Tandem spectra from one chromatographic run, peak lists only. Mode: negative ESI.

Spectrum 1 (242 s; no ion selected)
{"mz_values": [321.60,340.67,360.58,397.95,480.21,531.36,540.24,602.82],
 "intensity_values": [15,7,15,9,28,12,100,4]}

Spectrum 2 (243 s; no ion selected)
{"mz_values": [318.46,344.27,358.60,369.44,415.00,480.66,489.50,503.00,531.89,540.37],
 "intensity_values": [43,20,15,11,10,70,9,10,47,100]}

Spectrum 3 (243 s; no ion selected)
{"mz_values": [342.16,358.33,399.00,452.74,480.09,525.00,531.66,540.37],
 "intensity_values": [13,7,9,13,16,4,7,100]}

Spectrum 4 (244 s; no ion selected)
{"mz_values": [322.06,379.00,425.00,530.82,540.10],
 "intensity_values": [5,6,10,4,100]}

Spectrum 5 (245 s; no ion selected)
{"mz_values": [322.25,339.50,359.08,399.50,406.56,445.56,451.83,480.04,531.00,540.36],
 "intensity_values": [13,10,5,11,16,10,7,13,9,100]}

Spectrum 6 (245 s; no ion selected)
{"mz_values": [322.79,339.20,358.95,399.45,444.19,464.86,473.18,480.02,531.82,540.16],
 "intensity_values": [10,15,14,6,17,9,7,47,8,100]}

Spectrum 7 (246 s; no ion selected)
{"mz_values": [320.88,341.57,346.00,371.20,422.75,428.71,444.50,480.50,540.23,690.00],
 "intensity_values": [10,5,6,13,8,11,9,28,100,6]}

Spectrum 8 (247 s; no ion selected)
{"mz_values": [322.62,340.25,358.85,363.12,418.00,436.63,480.14,526.00,540.25,637.00],
 "intensity_values": [4,17,10,7,9,8,10,6,100,5]}

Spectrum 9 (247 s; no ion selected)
{"mz_values": [480.55,540.33],
 "intensity_values": [13,100]}

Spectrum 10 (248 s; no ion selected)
{"mz_values": [406.86,441.54,480.35,512.00,530.50,540.46,568.00],
 "intensity_values": [11,4,15,9,6,100,5]}

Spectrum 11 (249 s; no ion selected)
{"mz_values": [338.88,379.00,399.00,417.00,444.71,452.00,470.00,480.15,540.37,582.29],
 "intensity_values": [14,6,11,10,6,18,8,21,100,12]}

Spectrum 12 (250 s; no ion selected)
{"mz_values": [302.00,360.00,480.30,532.38,540.39],
 "intensity_values": [5,8,7,8,100]}

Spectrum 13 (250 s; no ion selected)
{"mz_values": [322.41,339.00,369.14,382.79,405.50,452.22,480.10,540.29,578.82,700.33],
 "intensity_values": [8,9,7,13,8,11,42,100,6,7]}

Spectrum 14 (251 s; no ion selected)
{"mz_values": [358.76,452.14,480.29,540.19],
 "intensity_values": [7,8,12,100]}

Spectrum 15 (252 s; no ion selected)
{"mz_values": [341.25,359.18,384.83,444.00,480.05,518.69,540.28],
 "intensity_values": [11,6,16,5,22,5,100]}

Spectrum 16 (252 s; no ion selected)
{"mz_values": [359.74,392.09,444.29,480.27,540.38,772.00],
 "intensity_values": [8,12,11,13,100,5]}

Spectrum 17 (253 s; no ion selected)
{"mz_values": [343.29,359.62,444.36,480.36,540.24],
 "intensity_values": [7,6,7,10,100]}

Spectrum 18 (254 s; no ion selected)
{"mz_values": [314.25,341.14,358.00,400.57,429.00,451.91,480.42,540.20,560.00],
 "intensity_values": [4,9,5,9,4,7,20,100,5]}

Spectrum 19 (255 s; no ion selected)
{"mz_values": [318.36,322.94,359.04,369.50,388.18,407.25,418.76,463.00,480.54,540.39],
 "intensity_values": [13,16,20,9,12,8,5,6,16,100]}

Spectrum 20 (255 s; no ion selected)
{"mz_values": [480.22,540.37],
 "intensity_values": [5,100]}

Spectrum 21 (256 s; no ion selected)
{"mz_values": [334.75,339.40,360.75,430.00,444.64,451.69,480.37,512.47,540.40,935.25],
 "intensity_values": [5,6,7,6,5,4,29,6,100,5]}

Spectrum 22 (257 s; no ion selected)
{"mz_values": [358.95,389.60,404.69,443.88,451.82,480.53,491.00,534.00,540.22],
 "intensity_values": [17,7,5,15,4,24,10,6,100]}

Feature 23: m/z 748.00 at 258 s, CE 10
{"mz_values": [402.95,439.90,503.93,523.92,587.99,607.88,627.87,687.89,727.91,747.90],
 "intensity_values": [33,52,55,41,34,45,55,86,41,100]}

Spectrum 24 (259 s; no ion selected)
{"mz_values": [359.00,420.76,480.40,540.28],
 "intensity_values": [5,6,14,100]}

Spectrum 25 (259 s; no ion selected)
{"mz_values": [321.33,360.36,398.80,444.64,480.48,489.86,530.47,540.27,601.11,641.12],
 "intensity_values": [6,10,19,9,29,5,9,100,5,6]}

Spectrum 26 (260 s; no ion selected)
{"mz_values": [320.77,339.06,427.11,480.11,540.34],
 "intensity_values": [7,7,4,10,100]}

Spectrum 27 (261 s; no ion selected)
{"mz_values": [339.33,359.11,480.18,540.32],
 "intensity_values": [5,10,18,100]}

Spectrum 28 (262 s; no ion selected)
{"mz_values": [315.00,480.16,540.32],
 "intensity_values": [4,7,100]}

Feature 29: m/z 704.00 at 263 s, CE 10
{"mz_values": [346.90,378.92,499.90,517.88,576.01,583.87,603.95,663.82,683.86,703.84],
 "intensity_values": [31,22,33,23,29,22,42,61,98,100]}

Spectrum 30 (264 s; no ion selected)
{"mz_values": [480.21,540.32],
 "intensity_values": [5,100]}

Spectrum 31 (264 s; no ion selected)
{"mz_values": [359.59,480.25,490.78,540.26],
 "intensity_values": [11,7,8,100]}

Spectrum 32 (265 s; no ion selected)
{"mz_values": [303.33,320.91,339.00,358.80,384.27,434.33,441.18,480.20,529.50,540.36],
 "intensity_values": [6,5,14,39,9,5,16,44,4,100]}

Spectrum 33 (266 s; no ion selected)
{"mz_values": [314.92,398.58,444.42,480.33,540.28,588.70],
 "intensity_values": [10,8,6,16,100,4]}

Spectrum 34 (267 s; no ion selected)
{"mz_values": [339.38,387.91,399.12,480.33,490.42,501.07,531.60,540.30],
 "intensity_values": [10,9,5,17,6,5,5,100]}

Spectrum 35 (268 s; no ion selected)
{"mz_values": [339.43,480.35,540.26],
 "intensity_values": [7,16,100]}

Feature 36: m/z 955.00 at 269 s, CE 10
{"mz_values": [317.02,333.00,352.98,516.80,577.00,680.86,730.92,794.83,814.85,954.83],
 "intensity_values": [53,53,67,54,64,63,74,54,100,77]}

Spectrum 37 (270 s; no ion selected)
{"mz_values": [480.16,540.28],
 "intensity_values": [18,100]}

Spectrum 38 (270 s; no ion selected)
{"mz_values": [320.12,359.05,398.91,444.62,480.26,540.33],
 "intensity_values": [4,7,5,10,31,100]}

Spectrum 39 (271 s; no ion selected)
{"mz_values": [322.00,444.38,480.15,490.00,540.32],
 "intensity_values": [4,7,12,5,100]}

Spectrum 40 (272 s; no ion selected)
{"mz_values": [359.17,444.12,480.45,540.24],
 "intensity_values": [6,6,17,100]}

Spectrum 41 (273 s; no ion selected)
{"mz_values": [480.29,492.21,540.32],
 "intensity_values": [13,4,100]}

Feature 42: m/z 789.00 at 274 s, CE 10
{"mz_values": [364.95,443.00,544.94,582.88,584.90,688.85,728.86,748.83,768.86,788.85],
 "intensity_values": [23,25,23,29,22,35,48,34,41,100]}

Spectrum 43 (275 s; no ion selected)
{"mz_values": [480.21,540.42],
 "intensity_values": [21,100]}

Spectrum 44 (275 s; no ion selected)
{"mz_values": [358.90,452.18,480.34,540.32],
 "intensity_values": [5,6,22,100]}

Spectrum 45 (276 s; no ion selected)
{"mz_values": [480.33,540.38],
 "intensity_values": [21,100]}

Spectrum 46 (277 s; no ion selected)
{"mz_values": [318.50,358.82,399.08,444.81,480.38,531.62,540.32,556.33],
 "intensity_values": [9,7,6,5,12,8,100,4]}

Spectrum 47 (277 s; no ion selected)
{"mz_values": [444.17,458.20,480.13,490.34,540.39],
 "intensity_values": [7,5,21,4,100]}

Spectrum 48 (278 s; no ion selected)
{"mz_values": [444.09,452.79,480.07,540.28],
 "intensity_values": [5,4,21,100]}

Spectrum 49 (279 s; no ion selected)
{"mz_values": [444.33,480.24,530.91,540.27],
 "intensity_values": [4,7,4,100]}

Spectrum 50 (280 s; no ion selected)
{"mz_values": [451.97,480.46,490.61,540.35],
 "intensity_values": [5,34,5,100]}

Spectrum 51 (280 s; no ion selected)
{"mz_values": [480.29,540.34],
 "intensity_values": [19,100]}

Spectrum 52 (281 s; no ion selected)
{"mz_values": [480.16,540.32],
 "intensity_values": [13,100]}

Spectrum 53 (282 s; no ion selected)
{"mz_values": [480.21,540.34],
 "intensity_values": [20,100]}

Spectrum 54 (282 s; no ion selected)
{"mz_values": [444.14,452.18,480.49,490.00,540.34],
 "intensity_values": [7,5,22,5,100]}

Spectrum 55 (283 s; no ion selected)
{"mz_values": [452.12,480.25,540.34],
 "intensity_values": [9,13,100]}

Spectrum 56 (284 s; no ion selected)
{"mz_values": [452.44,480.23,540.28],
 "intensity_values": [4,20,100]}

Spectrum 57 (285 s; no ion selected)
{"mz_values": [452.09,480.27,490.12,540.39],
 "intensity_values": [8,22,4,100]}

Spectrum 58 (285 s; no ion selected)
{"mz_values": [452.54,480.17,540.44],
 "intensity_values": [10,13,100]}

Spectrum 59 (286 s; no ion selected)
{"mz_values": [444.27,452.22,480.24,540.34],
 "intensity_values": [4,6,21,100]}

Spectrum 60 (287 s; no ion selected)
{"mz_values": [451.96,480.26,540.29],
 "intensity_values": [4,18,100]}

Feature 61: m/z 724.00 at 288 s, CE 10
{"mz_values": [326.99,407.00,473.22,480.00,539.93,603.88,643.88,683.89,703.89,723.86],
 "intensity_values": [24,23,33,22,25,30,22,28,39,100]}

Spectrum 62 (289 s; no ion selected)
{"mz_values": [452.14,480.22,540.41],
 "intensity_values": [22,16,100]}

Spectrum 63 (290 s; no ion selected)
{"mz_values": [444.28,452.15,480.23,540.38],
 "intensity_values": [5,19,28,100]}

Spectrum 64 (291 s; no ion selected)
{"mz_values": [444.24,452.15,480.29,540.22],
 "intensity_values": [5,15,19,100]}

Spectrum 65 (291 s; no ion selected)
{"mz_values": [444.37,452.12,480.24,490.47,540.30],
 "intensity_values": [6,8,28,6,100]}

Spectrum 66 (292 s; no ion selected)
{"mz_values": [452.21,480.18,540.25],
 "intensity_values": [10,18,100]}

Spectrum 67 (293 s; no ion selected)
{"mz_values": [444.34,452.14,480.26,540.38],
 "intensity_values": [5,10,17,100]}

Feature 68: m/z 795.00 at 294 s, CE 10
{"mz_values": [299.22,300.20,366.99,426.91,473.25,570.86,654.85,714.85,774.81,794.90],
 "intensity_values": [100,49,21,21,47,18,18,18,21,44]}

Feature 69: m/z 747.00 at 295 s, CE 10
{"mz_values": [299.20,458.91,494.91,562.91,606.92,646.91,686.95,706.85,726.84,746.83],
 "intensity_values": [100,32,36,35,34,36,32,30,37,86]}

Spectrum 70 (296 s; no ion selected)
{"mz_values": [444.33,452.12,480.20,540.40],
 "intensity_values": [8,18,13,100]}

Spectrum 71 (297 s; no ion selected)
{"mz_values": [444.41,452.27,480.39,540.34],
 "intensity_values": [6,11,14,100]}

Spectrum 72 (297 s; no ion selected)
{"mz_values": [444.62,452.25,480.30,540.33],
 "intensity_values": [9,20,25,100]}

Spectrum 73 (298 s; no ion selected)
{"mz_values": [444.32,452.17,480.22,490.23,540.43],
 "intensity_values": [6,24,8,5,100]}

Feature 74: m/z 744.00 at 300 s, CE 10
{"mz_values": [299.18,299.63,403.95,431.95,444.11,479.95,559.89,623.88,743.93,744.30],
 "intensity_values": [100,13,11,13,11,20,14,15,35,11]}

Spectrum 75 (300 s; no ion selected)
{"mz_values": [444.12,452.19,480.14,540.41],
 "intensity_values": [10,27,31,100]}

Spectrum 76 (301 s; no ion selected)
{"mz_values": [444.34,452.13,480.31,540.31],
 "intensity_values": [5,58,23,100]}

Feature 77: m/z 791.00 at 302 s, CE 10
{"mz_values": [172.09,299.26,394.90,418.97,566.87,626.91,690.85,750.83,770.81,790.90],
 "intensity_values": [85,52,31,41,31,48,41,34,38,100]}

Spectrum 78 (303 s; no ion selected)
{"mz_values": [444.52,452.21,480.20,530.26,540.27],
 "intensity_values": [5,61,13,4,100]}

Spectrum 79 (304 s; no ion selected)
{"mz_values": [452.20,480.28,540.25],
 "intensity_values": [41,26,100]}

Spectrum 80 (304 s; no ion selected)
{"mz_values": [452.19,480.45,540.28],
 "intensity_values": [34,18,100]}

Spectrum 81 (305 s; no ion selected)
{"mz_values": [452.37,480.27,540.35],
 "intensity_values": [18,22,100]}

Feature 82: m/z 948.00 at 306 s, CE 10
{"mz_values": [255.30,299.16,392.87,474.20,539.90,627.86,646.07,656.85,703.82,887.80],
 "intensity_values": [14,100,22,14,19,11,16,12,31,28]}

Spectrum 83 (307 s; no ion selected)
{"mz_values": [452.20,480.21,540.30],
 "intensity_values": [37,32,100]}

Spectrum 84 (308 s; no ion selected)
{"mz_values": [443.88,452.29,480.38,531.74,540.29],
 "intensity_values": [7,33,31,7,100]}

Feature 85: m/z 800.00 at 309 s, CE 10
{"mz_values": [299.18,300.15,313.03,417.92,478.26,513.86,607.92,739.80,779.83,799.80],
 "intensity_values": [100,62,25,30,37,30,33,29,25,56]}

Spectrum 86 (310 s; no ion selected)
{"mz_values": [445.05,452.19,480.30,540.28],
 "intensity_values": [4,7,35,100]}

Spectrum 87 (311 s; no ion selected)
{"mz_values": [452.26,480.17,540.37,619.24],
 "intensity_values": [10,16,100,5]}

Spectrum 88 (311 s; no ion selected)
{"mz_values": [452.19,480.31,540.34],
 "intensity_values": [5,17,100]}

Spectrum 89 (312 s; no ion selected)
{"mz_values": [342.00,359.27,418.46,444.69,451.94,459.00,480.28,540.34,619.15],
 "intensity_values": [9,6,6,7,7,8,33,100,4]}

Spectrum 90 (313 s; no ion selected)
{"mz_values": [314.75,344.75,452.07,467.00,480.16,490.64,540.46],
 "intensity_values": [8,6,4,6,47,7,100]}

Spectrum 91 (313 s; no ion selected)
{"mz_values": [315.77,321.07,358.69,385.14,397.13,443.86,452.70,480.29,540.45,662.00],
 "intensity_values": [6,7,8,5,8,9,6,50,100,6]}

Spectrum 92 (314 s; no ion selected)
{"mz_values": [359.07,399.40,452.08,480.23,491.58,540.38,619.00],
 "intensity_values": [8,9,4,12,7,100,8]}

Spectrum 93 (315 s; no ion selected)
{"mz_values": [322.88,340.67,404.50,452.23,480.07,540.37],
 "intensity_values": [5,7,4,10,16,100]}

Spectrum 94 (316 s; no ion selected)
{"mz_values": [338.10,359.27,417.23,452.06,480.70,540.21],
 "intensity_values": [4,10,11,5,24,100]}

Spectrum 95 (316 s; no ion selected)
{"mz_values": [319.88,338.14,358.67,420.71,432.67,480.27,531.43,540.43],
 "intensity_values": [9,5,5,8,5,19,8,100]}

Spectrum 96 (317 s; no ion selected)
{"mz_values": [321.50,343.00,359.00,389.31,447.25,452.12,469.94,480.48,529.50,540.38],
 "intensity_values": [5,7,5,10,5,8,6,27,7,100]}

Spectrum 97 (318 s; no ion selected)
{"mz_values": [321.13,359.12,379.12,387.08,399.36,406.00,452.71,480.20,540.21],
 "intensity_values": [5,4,6,6,7,5,7,26,100]}

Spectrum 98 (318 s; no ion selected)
{"mz_values": [302.91,339.80,380.79,412.30,451.93,465.25,480.37,540.43,661.93],
 "intensity_values": [11,8,8,6,4,6,26,100,8]}

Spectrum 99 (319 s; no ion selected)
{"mz_values": [452.36,472.33,480.57,540.34],
 "intensity_values": [5,5,8,100]}

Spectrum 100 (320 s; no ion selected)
{"mz_values": [359.09,405.40,419.00,480.19,502.50,530.25,540.26,619.09,944.00],
 "intensity_values": [9,7,6,10,5,7,100,5,5]}

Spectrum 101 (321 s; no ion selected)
{"mz_values": [302.11,314.00,322.38,340.80,384.00,396.00,435.50,447.57,480.54,540.28],
 "intensity_values": [11,11,11,10,10,10,8,16,9,100]}

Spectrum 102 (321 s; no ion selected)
{"mz_values": [321.88,362.00,397.25,452.09,457.83,480.62,540.33,598.25],
 "intensity_values": [18,5,6,27,4,5,100,6]}

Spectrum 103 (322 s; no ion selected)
{"mz_values": [322.84,338.78,386.83,426.67,445.00,487.29,531.00,540.63],
 "intensity_values": [11,11,19,7,20,6,6,100]}

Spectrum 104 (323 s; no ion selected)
{"mz_values": [322.29,339.18,357.57,405.40,435.00,451.89,480.19,491.88,540.30,619.15],
 "intensity_values": [7,15,14,7,13,17,100,7,93,8]}

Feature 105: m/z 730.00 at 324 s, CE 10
{"mz_values": [322.00,430.94,459.95,505.91,549.95,570.09,649.90,689.87,709.87,729.85],
 "intensity_values": [48,49,53,51,32,33,34,48,100,81]}

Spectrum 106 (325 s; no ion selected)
{"mz_values": [338.71,351.18,382.83,400.00,430.50,444.70,452.33,480.45,540.29,619.33],
 "intensity_values": [15,21,10,16,17,22,13,53,100,13]}

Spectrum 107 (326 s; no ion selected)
{"mz_values": [342.33,359.00,379.36,386.57,407.44,480.53,540.31,619.06],
 "intensity_values": [5,18,11,19,12,22,100,11]}

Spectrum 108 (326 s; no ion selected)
{"mz_values": [339.42,358.61,404.83,470.17,480.10,532.36,540.58,563.00],
 "intensity_values": [8,37,22,7,12,5,100,6]}

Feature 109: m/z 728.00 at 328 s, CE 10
{"mz_values": [412.10,483.90,541.89,607.85,664.20,668.01,682.14,687.92,707.87,727.95],
 "intensity_values": [55,35,59,44,37,51,48,41,63,100]}

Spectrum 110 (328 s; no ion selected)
{"mz_values": [338.90,359.04,370.43,390.50,426.87,459.00,480.23,491.31,529.75,540.13],
 "intensity_values": [30,83,35,30,65,100,33,26,76,87]}

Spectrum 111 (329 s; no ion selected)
{"mz_values": [321.80,338.00,358.82,366.00,389.17,404.50,429.25,436.00,480.00,540.48],
 "intensity_values": [47,37,41,30,19,42,28,22,43,100]}

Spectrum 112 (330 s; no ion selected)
{"mz_values": [320.45,342.27,358.31,380.00,386.43,406.00,444.00,450.07,480.41,540.09],
 "intensity_values": [43,19,57,12,20,12,21,50,27,100]}

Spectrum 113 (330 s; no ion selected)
{"mz_values": [302.25,340.45,358.53,386.93,398.43,443.40,452.48,474.25,540.34,610.21],
 "intensity_values": [34,29,64,35,22,32,22,16,100,20]}

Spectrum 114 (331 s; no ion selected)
{"mz_values": [303.00,314.15,321.08,338.00,376.14,427.25,445.57,452.57,480.89,540.42],
 "intensity_values": [19,22,18,29,12,14,10,18,30,100]}

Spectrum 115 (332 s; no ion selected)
{"mz_values": [303.00,340.60,358.91,453.00,461.00,484.64,540.35,693.75,743.00,797.57],
 "intensity_values": [20,19,70,15,15,30,100,16,19,25]}

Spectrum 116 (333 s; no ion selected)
{"mz_values": [315.00,321.31,358.55,393.18,419.25,452.91,480.40,487.00,540.38,695.14],
 "intensity_values": [23,18,58,18,10,22,57,10,100,14]}

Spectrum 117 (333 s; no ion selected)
{"mz_values": [302.88,335.33,354.69,358.98,480.81,484.12,518.89,523.00,531.76,540.62],
 "intensity_values": [64,64,33,79,57,31,43,43,38,100]}

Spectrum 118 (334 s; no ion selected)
{"mz_values": [301.00,314.86,338.67,358.85,406.00,427.57,480.22,540.42,569.00,791.83],
 "intensity_values": [5,7,30,16,14,6,7,100,5,5]}

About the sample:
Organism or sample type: Mus musculus
MS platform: ABI Sciex 5500 QTrap
Sample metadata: genotype: wild type; method: precursor scan 255, negative mode, C18; material: embryonic eye lens; time: embryonic day 18.5; chromatography: Reversed phase; Thermo Accucore C18 (100 x 4.6mm, 2um); sample source: Eye lens tissue
Project: Deficiency in glutathione peroxidase 4 (GPX4) results in abnormal lens development and newborn cataract
